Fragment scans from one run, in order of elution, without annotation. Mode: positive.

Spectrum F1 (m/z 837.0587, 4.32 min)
[(296.1001 12) (297.0833 22) (298.0883 6) (430.1358 100) (431.1393 27) (432.1418 4) (433.1431 2)]

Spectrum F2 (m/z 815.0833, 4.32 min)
[(130.0627 2) (132.0818 4) (152.0709 2) (158.0613 2) (187.0867 14) (203.0801 5) (215.0817 8) (216.0862 4) (229.0920 3) (233.0950 4) (245.0917 4) (257.0917 100) (258.0947 16) (362.1461 15) (390.1372 3) (408.1553 20) (409.1580 9) (455.2235 3)]

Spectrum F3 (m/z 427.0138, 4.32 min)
[(106.0661 17) (115.0528 10) (123.0716 8) (132.0817 19) (136.1618 8) (187.0858 25) (203.0828 24) (216.0361 9) (241.0245 22) (257.0902 32) (258.0947 9) (259.0442 20) (277.0521 16) (293.0940 8) (295.0618 15) (296.0633 9) (296.1005 70) (297.0844 100) (298.0945 9) (392.2346 9) (402.1148 14) (420.1186 13)]

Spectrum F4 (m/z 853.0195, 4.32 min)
[(270.0491 10) (277.0432 10) (279.0812 12) (304.1057 10) (382.0377 12) (392.0921 13) (402.1102 63) (403.1120 18) (420.1261 100) (431.1211 10) (438.1341 21) (439.1691 11) (443.1026 11) (446.0975 23) (447.1125 21) (464.1039 28) (465.1153 14) (482.1176 14) (604.1899 11) (808.0269 10) (809.2576 19) (810.2513 12)]

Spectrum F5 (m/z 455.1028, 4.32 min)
[(132.0777 85) (158.0654 100) (209.0468 81) (235.0447 74) (235.0814 60) (242.2761 91) (247.0458 87) (248.0410 100) (251.1128 77) (264.2068 62) (278.9382 70) (283.0685 66) (290.1508 64) (296.1172 94) (298.1654 60) (324.8988 66) (326.6590 87) (338.9156 79) (401.7237 79) (408.1315 62) (408.1676 83) (410.8863 70)]

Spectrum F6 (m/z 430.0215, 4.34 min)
[(106.0645 9) (111.1059 9) (121.0627 11) (187.0851 11) (192.9417 8) (197.0918 8) (198.0255 8) (207.0633 8) (215.0883 15) (220.9996 8) (242.0272 12) (257.0881 16) (258.0897 11) (285.0818 8) (293.0874 10) (295.0610 8) (296.0997 34) (297.0840 100) (298.0877 11) (339.1100 9) (392.0063 8) (392.0802 8)]

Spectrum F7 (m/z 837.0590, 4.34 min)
[(223.1974 6) (226.2376 5) (248.0631 7) (248.1383 5) (285.8716 5) (292.9035 6) (296.1015 20) (297.0834 43) (298.0878 8) (301.0179 5) (334.8501 6) (342.3539 5) (347.2061 4) (420.1198 5) (430.1352 100) (431.1364 29) (432.1505 6) (432.2235 5) (452.1263 5) (574.1211 5) (648.3569 6) (771.2188 4)]

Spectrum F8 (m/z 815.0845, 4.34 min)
[(106.0626 12) (132.0846 10) (161.9196 12) (174.0859 11) (187.0873 11) (188.0927 16) (215.0807 30) (230.0976 11) (233.0870 10) (247.0473 17) (257.0920 100) (258.0931 33) (258.1193 17) (362.1449 15) (390.1431 11) (402.1086 11) (408.1575 30) (409.1588 18) (419.1780 14) (463.7661 11) (466.1033 12) (668.6317 15)]

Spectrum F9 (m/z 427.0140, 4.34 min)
[(106.0666 15) (107.0466 20) (130.0673 16) (157.0413 14) (163.1197 20) (175.0904 17) (177.0579 16) (187.0858 28) (192.0359 16) (203.0841 16) (215.0929 15) (224.0278 15) (241.0247 22) (257.0944 23) (258.0769 14) (295.0430 14) (296.0661 14) (296.1032 54) (297.0875 100) (313.0689 33) (410.0276 15) (420.0178 17)]

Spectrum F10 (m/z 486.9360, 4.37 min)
[(121.0685 21) (127.1588 25) (146.0584 24) (147.0621 27) (153.0564 28) (186.0950 25) (189.1035 100) (190.0745 34) (191.1200 25) (196.1060 22) (241.0201 21) (247.1017 22) (264.3266 22) (278.0616 31) (295.2345 20) (359.6652 23) (373.0586 25) (383.9815 29) (402.1109 29) (425.0703 30) (472.1873 22) (485.0794 30)]

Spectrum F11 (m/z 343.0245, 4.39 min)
[(105.0321 100) (106.0354 39) (116.1226 26) (123.0384 14) (130.0621 18) (149.0546 15) (160.9914 22) (192.9470 14) (214.0430 21) (242.0497 17) (260.0628 17) (260.0981 19) (287.1380 19) (326.2418 16)]

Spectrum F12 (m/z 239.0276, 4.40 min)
[(98.9743 22) (105.0346 35) (110.9360 36) (112.9902 22) (117.0036 34) (134.9404 26) (136.9782 24) (147.9825 26) (160.9885 59) (161.9879 35) (163.0713 33) (164.2093 3) (179.0031 100) (180.9185 26) (184.0102 19) (197.0043 51) (212.0791 3) (215.0283 35) (226.0728 26)]

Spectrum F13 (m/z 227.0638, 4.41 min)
[(105.0324 60) (112.9913 36) (160.9944 31) (178.9970 100) (180.0034 15) (180.9774 26) (202.0250 29) (217.0203 38)]

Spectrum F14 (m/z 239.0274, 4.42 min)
[(98.9782 26) (100.9362 31) (105.0338 100) (106.0399 24) (112.9889 29) (117.9722 14) (160.9896 84) (161.9904 24) (164.0385 21) (165.9943 23) (178.9972 70) (180.0869 11) (187.1552 25) (197.0135 73) (197.9720 24) (211.1237 28) (215.0240 29) (216.9822 21) (235.0264 21)]

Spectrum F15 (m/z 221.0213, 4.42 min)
[(103.0547 29) (105.0340 29) (125.0533 27) (130.0653 100) (148.0600 29) (151.0634 39) (160.9964 35) (168.0158 19) (174.0201 55) (178.9962 28) (201.0249 26) (215.0195 26) (217.0379 15)]

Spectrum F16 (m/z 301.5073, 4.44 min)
[(105.0329 38) (106.0359 34) (107.0836 25) (110.9758 33) (116.9972 47) (130.0672 100) (131.0690 32) (149.0181 19) (160.9921 39) (165.0265 23) (179.0004 72) (187.0055 23) (196.0461 29) (197.0132 64) (198.0141 29) (211.0197 29) (214.0459 24) (215.0079 22) (215.0283 34) (237.9800 23) (253.0435 31) (260.0790 27)]

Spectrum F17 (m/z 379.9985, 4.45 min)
[(105.0352 100) (110.9738 26) (112.9871 25) (123.1113 39) (130.0635 32) (133.0011 27) (160.9914 58) (165.9948 32) (178.9963 28) (197.0081 37) (206.9973 31) (215.0163 34) (217.0174 21) (221.0024 22) (233.0838 32) (234.9532 25) (235.0295 23) (235.0539 30) (239.0255 22) (242.0485 27) (260.0404 31) (315.0518 34)]

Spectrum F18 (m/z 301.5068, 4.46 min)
[(105.0336 29) (112.9871 19) (117.9636 22) (130.0645 100) (157.1060 28) (160.9933 48) (161.9963 19) (169.0494 18) (175.0060 25) (179.0003 34) (180.0015 24) (181.0016 19) (189.0386 23) (193.9103 24) (196.0474 29) (197.0112 22) (201.0786 19) (221.0083 21) (221.0320 22) (234.0419 19) (242.0438 18) (297.0461 18)]

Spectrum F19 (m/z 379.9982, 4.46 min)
[(105.0341 77) (112.9931 13) (147.9777 13) (160.9898 49) (164.9805 13) (175.0060 12) (179.0020 100) (197.0144 56) (211.0370 13) (211.0573 13) (221.0143 17) (229.0270 12) (235.0265 26) (253.0302 23) (253.0384 16) (277.0335 25) (295.1898 13) (302.0372 12) (303.0307 13) (315.0497 30) (315.0770 13) (319.0586 14)]

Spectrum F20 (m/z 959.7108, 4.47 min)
[(128.9514 34) (173.9755 36) (242.9829 43) (299.0080 47) (319.0599 34) (343.0447 45) (358.0966 34) (363.0283 54) (364.0833 32) (380.0952 39) (383.1112 100) (384.1015 34) (473.0914 36) (484.0448 40) (490.0498 39) (505.3273 33) (516.8727 33) (531.0496 41) (602.1683 67) (603.1642 93) (624.1652 34) (637.6725 38)]

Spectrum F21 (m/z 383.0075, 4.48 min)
[(105.0336 80) (106.0359 51) (112.9900 32) (119.0555 24) (123.0450 37) (136.9269 21) (160.2069 21) (160.9905 100) (165.9968 26) (179.0020 79) (194.0211 23) (197.0132 76) (203.0220 21) (215.0213 36) (219.0068 22) (239.0157 21) (253.0401 43) (265.0355 34) (296.0555 21) (315.0536 32) (323.0824 21) (357.0690 22)]

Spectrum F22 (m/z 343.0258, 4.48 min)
[(105.0337 100) (106.0422 10) (130.0634 10) (173.9518 5) (221.0762 9) (250.9708 4) (257.0322 6) (325.1606 10)]

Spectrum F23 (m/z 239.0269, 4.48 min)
[(98.9749 23) (105.0342 100) (106.0353 9) (112.9490 12) (112.9981 10) (142.9990 18) (147.9826 25) (160.9910 93) (161.0242 11) (163.0763 13) (165.9933 10) (179.0010 53) (180.0015 18) (193.1157 10) (197.0106 35) (198.0056 15) (215.0216 11) (215.0720 11) (217.0126 14) (235.0196 13) (235.2919 10) (236.0312 10)]

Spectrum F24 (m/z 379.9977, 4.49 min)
[(105.0345 100) (131.0071 15) (160.9913 46) (167.0035 15) (168.0545 15) (178.0602 16) (179.0004 65) (193.0161 12) (215.0238 27) (216.0184 13) (219.0186 12) (235.0253 14) (237.0352 13) (247.0329 12) (249.0449 15) (253.0418 27) (259.9761 13) (265.0452 12) (277.0434 13) (281.0410 12) (343.0484 18) (357.0622 12)]

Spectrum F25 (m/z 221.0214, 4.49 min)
[(101.0222 25) (101.9686 39) (105.0381 100) (105.0850 12) (107.0486 42) (132.0959 19) (157.1010 42) (160.9901 39) (165.9894 44) (177.1478 45) (179.0042 91) (197.0110 51)]

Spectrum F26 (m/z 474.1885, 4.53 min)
[(105.0198 10) (113.1120 8) (121.0652 100) (122.0694 12) (128.9515 11) (129.1459 12) (175.0456 8) (180.0256 9) (195.1456 10) (197.2023 55) (198.2025 19) (208.1300 10) (209.1994 8) (237.1947 11) (272.1691 10) (278.9117 12) (367.2689 12) (369.0102 10) (393.1300 10) (398.8687 9) (452.3524 10) (453.3551 9)]

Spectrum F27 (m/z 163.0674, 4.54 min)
[(103.0547 51) (105.0340 17) (107.0487 100) (110.9696 52) (136.0922 57) (147.0278 46)]

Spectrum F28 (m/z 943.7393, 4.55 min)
[(146.9313 52) (189.0661 70) (197.2018 100) (240.0200 47) (357.0956 55) (391.0452 35) (398.9402 56) (480.6537 53) (507.0469 44) (508.0513 59) (543.2733 48) (554.8011 76) (572.4197 68) (577.7844 56) (603.9064 47) (642.8295 58) (649.1677 58) (655.0073 52) (683.7328 36) (744.5367 47) (744.7593 67) (775.7241 42)]

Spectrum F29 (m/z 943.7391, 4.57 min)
[(353.1088 58) (356.0845 100) (370.9088 56) (372.3476 58) (387.8716 63) (399.2106 58) (484.7991 58) (487.2957 75) (522.8491 97) (572.8054 32) (613.7574 67) (621.7263 61) (660.0596 60) (670.8410 74) (671.7021 75) (671.8414 75) (699.9764 51) (715.7717 74) (764.7819 51) (883.0213 35) (908.6351 54) (940.5568 37)]

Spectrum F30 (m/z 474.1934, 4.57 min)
[(112.1097 36) (118.0631 22) (120.9896 24) (121.0638 100) (122.0668 32) (156.9464 23) (182.1817 26) (197.1993 82) (199.0012 23) (203.0193 35) (222.9090 21) (224.1796 29) (228.1724 24) (250.1833 24) (273.1319 25) (318.9782 35) (348.2191 22) (367.2556 23) (382.8668 24) (417.3015 27) (441.1944 24) (453.3669 28)]

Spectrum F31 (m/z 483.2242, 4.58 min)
[(117.0907 94) (191.1131 53) (206.1020 27) (243.0574 48) (244.9694 86) (268.9576 55) (271.0178 100) (280.9629 73) (290.7953 66) (297.8494 38) (298.1483 28) (299.1250 42) (300.8658 38) (317.8382 41) (320.8292 42) (329.2577 97) (344.1052 70) (375.2219 48) (393.1227 38) (418.1394 73) (480.5185 41) (481.2585 69)]

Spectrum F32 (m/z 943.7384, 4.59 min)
[(123.9386 48) (135.0148 68) (158.9776 45) (175.0956 93) (187.0491 54) (271.9360 52) (404.4849 64) (413.0556 75) (439.0191 45) (460.7919 99) (480.5229 100) (513.0339 49) (519.2284 55) (527.9905 64) (652.3969 88) (669.0897 62) (672.8530 64) (684.8261 51) (699.1764 52) (705.7383 55) (711.6990 52) (880.0905 62)]

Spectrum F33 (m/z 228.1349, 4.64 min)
[(96.0890 65) (138.9630 80) (146.9023 82) (151.9749 39) (155.9880 65) (166.9599 53) (170.0705 43) (178.9990 43) (182.1199 10) (184.9699 84) (192.9747 71) (218.0390 100)]

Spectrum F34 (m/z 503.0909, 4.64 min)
[(123.0694 11) (123.1158 12) (147.0205 12) (147.0688 11) (179.0469 12) (182.0662 11) (188.0682 26) (189.0744 16) (190.0744 9) (214.1071 11) (218.9362 10) (238.0937 9) (257.0898 21) (286.7268 11) (310.1537 100) (311.1552 20) (313.1186 17) (328.3843 12) (338.1493 9) (339.1685 10) (356.1543 20) (357.1530 12)]

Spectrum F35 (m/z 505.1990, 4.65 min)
[(110.1117 7) (140.0631 6) (147.0567 6) (163.1222 10) (166.0422 9) (188.0678 60) (213.0979 10) (214.1129 7) (214.8562 7) (219.1483 7) (238.0919 7) (257.0876 21) (288.1678 7) (310.1526 100) (310.2063 6) (311.1566 16) (313.1157 15) (338.1474 9) (356.1570 71) (357.1584 24) (503.2253 62) (503.4323 6)]

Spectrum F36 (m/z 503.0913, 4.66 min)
[(142.0604 6) (147.0595 9) (188.0678 80) (189.0719 10) (213.0997 12) (217.0942 7) (243.0840 7) (257.0883 30) (260.1795 10) (288.1707 11) (289.1758 8) (310.1512 100) (311.1529 15) (312.1545 9) (313.1167 29) (314.1166 8) (338.1474 18) (355.1668 8) (356.1557 59) (357.1609 23) (457.2243 7) (493.2156 8)]

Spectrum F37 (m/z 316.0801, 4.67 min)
[(107.0589 30) (118.0500 54) (119.0592 59) (119.0902 60) (120.0631 98) (133.0396 100) (135.0562 43) (137.1016 26) (147.0569 79) (148.0599 80) (162.0359 27) (165.1338 49) (171.0945 63) (174.0778 40) (175.0902 31) (179.0444 63) (180.0495 45) (189.0991 100) (217.0969 56) (219.0038 45) (236.0342 53) (269.0161 34)]

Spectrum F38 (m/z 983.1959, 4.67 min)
[(188.0672 27) (190.0758 2) (225.7795 2) (233.0624 3) (288.1714 4) (310.1518 21) (311.1497 4) (313.1109 6) (316.1542 2) (338.1471 10) (356.1560 13) (357.1648 4) (503.2245 100) (503.3083 2) (504.2283 58) (505.2294 5) (525.2026 4) (544.2427 2)]

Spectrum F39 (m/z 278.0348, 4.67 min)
[(102.0107 38) (107.0753 42) (119.0604 100) (120.0304 42) (133.0410 51) (135.0604 77) (146.0849 39) (147.0542 43) (148.0612 49) (159.0101 41) (163.1271 57) (173.0002 42) (179.9694 48) (191.0139 41) (198.9477 44) (204.0327 70) (210.0262 40) (217.9915 64) (230.0370 45) (248.0471 45) (261.0508 50) (272.0703 44)]

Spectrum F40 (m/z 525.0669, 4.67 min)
[(116.9864 28) (121.0639 21) (156.9962 19) (187.0450 42) (210.0464 21) (211.0890 26) (230.1185 19) (233.0582 21) (235.1026 31) (248.0534 20) (248.1537 19) (252.0660 21) (289.1446 28) (291.1142 22) (310.1477 22) (323.0752 25) (335.0969 100) (336.0986 32) (341.1504 19) (381.1705 20) (475.0845 27) (510.3143 27)]

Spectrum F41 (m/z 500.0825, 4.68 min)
[(120.0806 6) (147.0557 14) (163.1218 25) (179.0411 7) (188.0680 53) (189.0714 8) (189.1022 10) (217.0970 13) (229.0253 6) (229.0657 5) (231.0356 5) (257.0887 10) (278.1084 5) (288.1688 36) (310.1515 100) (311.1533 10) (313.1169 17) (338.1477 11) (356.1562 54) (357.1639 18) (475.1977 12) (493.2104 7)]

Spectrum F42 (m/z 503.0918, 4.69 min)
[(119.0586 4) (135.0551 5) (147.0555 12) (161.0355 4) (163.1236 11) (164.1293 5) (188.0680 71) (189.0703 10) (189.0992 6) (213.0972 10) (217.0952 18) (238.0924 4) (257.0881 12) (260.0943 4) (288.1701 10) (310.1512 100) (311.1541 22) (313.1141 11) (338.1436 15) (356.1574 64) (357.1629 19) (475.2000 7)]

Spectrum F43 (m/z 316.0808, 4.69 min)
[(106.0296 53) (107.0589 55) (108.0693 50) (121.0727 45) (121.9942 48) (123.1201 48) (133.0412 95) (133.0722 55) (135.0579 63) (147.0560 84) (148.0575 100) (161.0356 52) (162.0461 51) (163.1231 99) (170.0574 58) (171.0945 40) (173.0723 45) (175.0454 46) (179.0428 88) (210.1474 47) (217.0945 89) (217.1727 52)]

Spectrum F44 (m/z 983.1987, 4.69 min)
[(188.0676 19) (189.0708 3) (288.1703 2) (310.1524 16) (311.1533 2) (313.1154 4) (338.1462 5) (356.1575 7) (503.2259 100) (504.2272 29) (505.2320 5)]

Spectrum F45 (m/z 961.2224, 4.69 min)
[(147.0560 4) (161.0341 3) (163.1211 8) (191.1172 5) (192.1184 3) (217.0943 20) (218.0997 3) (245.1276 8) (260.1753 6) (261.1771 3) (262.1789 2) (288.1695 100) (289.1735 23) (290.1759 3) (291.1342 7) (316.1640 56) (317.1652 13) (481.2381 2)]

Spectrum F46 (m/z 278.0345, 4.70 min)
[(118.0068 34) (119.0629 47) (120.0813 69) (127.0105 30) (129.0689 32) (132.0547 35) (135.0378 35) (135.0539 43) (147.0549 100) (148.0632 55) (151.0098 30) (164.0435 33) (185.0007 42) (191.0208 40) (193.0268 30) (195.0732 38) (203.0134 44) (209.0237 46) (217.9915 54) (226.0400 42) (227.0373 42) (237.0995 33)]

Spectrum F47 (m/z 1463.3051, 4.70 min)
[(155.1364 3) (188.0685 12) (189.0685 2) (288.1646 3) (310.1538 6) (311.1578 4) (313.1230 3) (316.1648 4) (324.1134 2) (356.1514 2) (396.7288 3) (503.2257 100) (503.3381 3) (504.2290 28) (505.2288 6) (525.2114 4) (526.2090 3) (547.1872 2) (1027.4244 2) (1043.3820 2)]

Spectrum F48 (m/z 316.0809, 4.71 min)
[(105.0687 22) (107.0605 21) (112.9194 26) (119.0582 71) (122.9788 29) (129.0735 25) (133.0406 54) (134.0359 30) (135.0563 100) (144.9788 22) (146.1001 26) (147.0604 49) (149.0545 26) (158.9348 21) (161.0362 61) (163.1217 64) (164.1302 29) (165.9917 28) (175.0455 28) (175.0845 26) (189.0988 46) (217.1017 34)]

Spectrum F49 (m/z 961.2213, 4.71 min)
[(128.0962 5) (147.0523 5) (163.1207 10) (189.0961 5) (217.0958 18) (245.1290 5) (259.0079 6) (260.1756 12) (288.1688 100) (289.1725 19) (290.1691 6) (291.1309 14) (292.1383 7) (303.1072 5) (315.6738 5) (316.1636 72) (317.1698 14) (318.1684 7) (523.0764 6) (525.2031 7) (547.1840 6) (766.1636 5)]

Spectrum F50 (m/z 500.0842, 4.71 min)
[(105.0707 11) (147.0577 17) (156.0327 9) (161.0343 9) (163.1217 19) (188.0673 67) (190.1128 10) (213.1027 10) (217.0948 15) (256.1097 8) (257.0866 16) (261.0554 12) (288.1666 14) (310.1503 100) (311.1533 30) (313.1115 22) (338.1450 12) (339.1426 10) (355.1750 9) (356.1575 98) (357.1601 9) (475.2028 12)]

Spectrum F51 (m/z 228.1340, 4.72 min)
[(95.0836 100) (121.0990 20) (142.0723 38) (142.1649 49) (169.0545 46) (175.1508 38) (184.9509 30) (209.0784 28)]

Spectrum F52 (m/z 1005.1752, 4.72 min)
[(183.8590 22) (250.1801 36) (335.1050 22) (336.0892 26) (389.1660 32) (435.8885 22) (447.2471 19) (466.0744 20) (495.3109 21) (503.2126 22) (503.2244 19) (525.1994 100) (525.2726 27) (526.2078 59) (547.2231 24) (619.4255 19) (776.1727 20) (778.7921 20) (797.3633 19) (800.0068 24) (881.7321 20) (986.4913 20)]

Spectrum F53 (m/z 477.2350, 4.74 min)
[(107.0653 12) (135.0566 59) (138.8269 10) (147.0545 55) (161.0320 10) (163.1248 54) (173.9308 10) (175.0803 22) (179.0404 35) (181.1837 11) (189.1067 26) (191.1169 23) (207.1405 10) (212.0328 12) (217.0992 68) (245.1296 11) (249.1141 10) (249.1657 13) (250.1760 100) (260.1746 17) (271.8998 10) (288.1716 69)]

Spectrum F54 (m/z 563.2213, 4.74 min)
[(105.9559 65) (133.9830 52) (138.9723 73) (158.9700 55) (203.9163 61) (265.0809 49) (288.1304 67) (295.0839 44) (323.0396 59) (335.0855 100) (339.1758 60) (342.3758 41) (350.0375 52) (364.1136 45) (371.1120 41) (382.1349 41) (424.8608 41) (436.9508 52) (436.9759 48) (475.2062 53) (519.1920 41) (538.2192 48)]

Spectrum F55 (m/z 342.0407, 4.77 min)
[(105.0333 80) (107.8511 16) (107.9669 13) (117.0467 13) (119.0708 20) (121.0671 12) (148.0781 14) (149.0595 13) (158.8797 14) (159.1356 12) (164.0505 22) (178.0868 14) (179.0703 76) (188.0436 14) (192.0399 50) (205.0727 100) (207.0663 97) (208.0651 13) (220.0507 13) (220.0978 83) (221.1037 23) (283.0902 17)]

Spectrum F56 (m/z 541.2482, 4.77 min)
[(117.0919 46) (123.1290 49) (170.8604 30) (203.1156 38) (243.9455 34) (250.1770 37) (254.9657 46) (284.1443 31) (289.9406 42) (302.1686 30) (321.9316 37) (353.9207 49) (357.8894 67) (386.4756 100) (395.4796 60) (414.2657 43) (426.4704 38) (428.8617 45) (442.4949 63) (451.4830 32) (481.1773 46) (539.3233 30)]

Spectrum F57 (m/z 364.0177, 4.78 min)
[(130.0635 76) (135.0101 93) (149.0959 89) (158.1656 100) (161.1481 69) (188.0740 72) (189.9126 80) (199.0967 54) (205.0759 52) (220.0933 89) (270.9359 59) (318.9036 74) (320.0847 87) (321.1430 76) (331.1419 46) (342.1845 28)]

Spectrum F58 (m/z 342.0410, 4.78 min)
[(105.0348 62) (106.0381 11) (121.0645 17) (130.0454 10) (147.0708 12) (149.0574 23) (164.0447 21) (175.0650 10) (178.0540 11) (179.0679 35) (180.0310 8) (189.0536 10) (191.0375 12) (192.0407 78) (204.0620 21) (205.0726 100) (206.0779 22) (207.0654 97) (208.0700 21) (220.0973 84) (221.0986 19) (240.2318 9)]

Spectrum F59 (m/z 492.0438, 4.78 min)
[(103.0519 7) (105.0334 100) (106.0362 7) (165.0579 7) (173.0602 7) (181.0610 8) (189.0523 37) (201.0515 6) (205.0760 8) (207.0872 7) (220.0973 25) (229.0454 14) (230.0535 6) (231.0676 14) (232.0672 7) (242.0423 6) (256.0665 7) (274.0743 6) (312.1222 21) (324.1181 7) (325.0815 8) (357.1029 7)]

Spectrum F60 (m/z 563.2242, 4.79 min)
[(133.0861 100) (175.1088 67) (190.1815 67) (211.2135 77) (215.1159 82) (273.1714 75) (277.0999 67) (280.0497 67) (280.0996 75) (301.0074 84) (317.8489 90) (364.1132 98) (364.2087 77) (366.0494 75) (367.0782 69) (429.3071 89) (469.8437 71) (473.9361 74) (498.8700 77) (499.4214 74) (513.4668 100) (548.3414 79)]

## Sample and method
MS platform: maXis
Preparation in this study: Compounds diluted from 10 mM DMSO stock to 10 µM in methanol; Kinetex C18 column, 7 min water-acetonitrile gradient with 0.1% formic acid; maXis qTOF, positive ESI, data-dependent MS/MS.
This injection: run type: standard; method: Bruker maXis qTOF, positive ESI, C18 reversed phase LC-MS/MS; material: natural product library compound MLS001141366
Study: NIH Natural Products Library
MassIVE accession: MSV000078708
